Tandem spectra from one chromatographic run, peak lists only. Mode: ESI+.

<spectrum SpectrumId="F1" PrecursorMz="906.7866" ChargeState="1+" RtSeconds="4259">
<m_z>579.6356 650.6439 623.5999 651.6298 624.6386 311.2463 600.5919 649.6074 625.6123 890.8365 889.8000 293.2194 599.5870 574.5690 626.6453 622.6306 601.5784 562.6240 577.6024 652.6094 628.6498 847.7405</m_z>
<h>100 60 56 52 45 38 22 22 20 15 15 12 11 11 10 10 8 7 7 7 6 6</h>
</spectrum>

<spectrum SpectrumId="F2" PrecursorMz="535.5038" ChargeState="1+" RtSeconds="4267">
<m_z>481.5594 281.2144 517.5872 307.2560 289.3393 461.4966 263.3020 123.0775 282.3258 295.2166 225.1716 177.1869 134.9888 219.1748 518.6177 169.1795 149.1698 279.2129 141.1196 299.3449 137.0708 155.1382</m_z>
<h>100 74 69 66 44 29 28 28 27 25 21 20 18 18 18 18 17 17 17 16 16 15</h>
</spectrum>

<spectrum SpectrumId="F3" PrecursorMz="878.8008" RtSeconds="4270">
<m_z>579.5234 578.5207 605.5389 604.5364 577.5170 603.5328 265.2518 266.2550 95.0849</m_z>
<h>100 91 51 41 27 10 9 8 5</h>
</spectrum>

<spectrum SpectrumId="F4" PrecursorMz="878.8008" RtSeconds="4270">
<m_z>578.6823 579.5811 605.6088 604.6537 577.6990 861.8549 603.6545</m_z>
<h>100 90 45 41 31 25 12</h>
</spectrum>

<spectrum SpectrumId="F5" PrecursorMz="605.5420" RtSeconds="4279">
<m_z>265.2644 266.2310 247.2441 321.2960 530.5833 322.2925 248.2365 340.3253 267.2205 339.3138 135.0463 531.5785 149.0925 151.0780 165.1053 163.1151 323.3396 548.6274 341.3113 137.0491</m_z>
<h>100 75 24 21 21 21 17 16 15 11 11 9 8 6 6 5 5 5 5 4</h>
</spectrum>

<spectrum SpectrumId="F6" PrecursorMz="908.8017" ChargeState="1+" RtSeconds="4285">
<m_z>626.6186 625.6136 627.6033 564.6210 891.8450 605.6296 563.5646 892.8479 287.2080 579.5692 653.6299 652.5930 628.6417 313.2436 604.6329 624.5969 651.6830 603.6748</m_z>
<h>100 72 39 21 19 16 14 13 13 11 11 9 8 6 6 6 5 4</h>
</spectrum>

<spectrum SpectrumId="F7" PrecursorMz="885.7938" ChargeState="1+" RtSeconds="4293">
<m_z>601.5563 867.8011 603.5826 629.5888 868.7874 628.5767 627.5942 527.5433 579.5698 545.5876 626.5583 539.5826 538.5916 289.2202 605.5901 555.5930 573.5490 540.5767 341.3044 602.5748 600.6333</m_z>
<h>100 48 47 45 26 19 18 12 12 10 9 9 7 7 6 5 5 5 5 4 4</h>
</spectrum>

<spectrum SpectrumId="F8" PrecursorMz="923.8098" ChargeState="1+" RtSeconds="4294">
<m_z>906.9127 905.9069 639.6865 578.6483 577.7202 653.6852 640.7184 313.3216 576.6074 593.7305 641.6587 865.8890 625.6455 626.6620 650.7920 667.6556 652.6943 591.7280 864.8908 651.7023 575.6454 369.4222</m_z>
<h>100 57 54 54 38 33 31 27 25 23 23 21 20 19 14 14 12 9 9 8 8 8</h>
</spectrum>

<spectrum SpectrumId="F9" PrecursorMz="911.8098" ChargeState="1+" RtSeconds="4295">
<m_z>627.6224 893.8870 894.8655 629.6473 564.6591 655.6396 565.6667 605.6928 654.6581 653.6288 566.6425 563.6456 601.5759 553.5830 628.6414 626.7131 652.6396 289.2446 345.3203 571.5885 799.8140 612.6320</m_z>
<h>100 55 46 35 20 19 17 13 12 11 10 9 8 8 8 8 7 7 6 6 6 5</h>
</spectrum>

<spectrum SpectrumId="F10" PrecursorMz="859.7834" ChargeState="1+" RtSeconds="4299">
<m_z>183.9867 603.6745 577.5859 602.5818 841.8351 184.9642 842.8826 575.5290 601.5693 576.5336 840.9455</m_z>
<h>100 33 19 19 18 15 12 10 8 6 6</h>
</spectrum>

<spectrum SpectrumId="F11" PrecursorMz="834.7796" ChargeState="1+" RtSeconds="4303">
<m_z>184.0726 185.0762 186.0772</m_z>
<h>100 21 7</h>
</spectrum>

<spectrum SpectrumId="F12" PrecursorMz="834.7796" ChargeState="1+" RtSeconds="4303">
<m_z>817.7590 563.5627 535.5457 561.5634 589.6245 549.5588 577.5743 576.5502 183.9818 816.4943 575.5320 578.6283</m_z>
<h>100 80 75 67 60 35 27 18 18 16 13 6</h>
</spectrum>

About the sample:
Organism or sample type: Homo sapiens
Instrument: LTQ Orbitrap Velos
Preparation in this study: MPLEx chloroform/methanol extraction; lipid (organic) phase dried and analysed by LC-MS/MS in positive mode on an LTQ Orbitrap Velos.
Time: 24 hours
Method: lipidomics, positive mode
Treatment: icMERS-CoV infection
Material: Calu-3 2B4 cells
Dataset: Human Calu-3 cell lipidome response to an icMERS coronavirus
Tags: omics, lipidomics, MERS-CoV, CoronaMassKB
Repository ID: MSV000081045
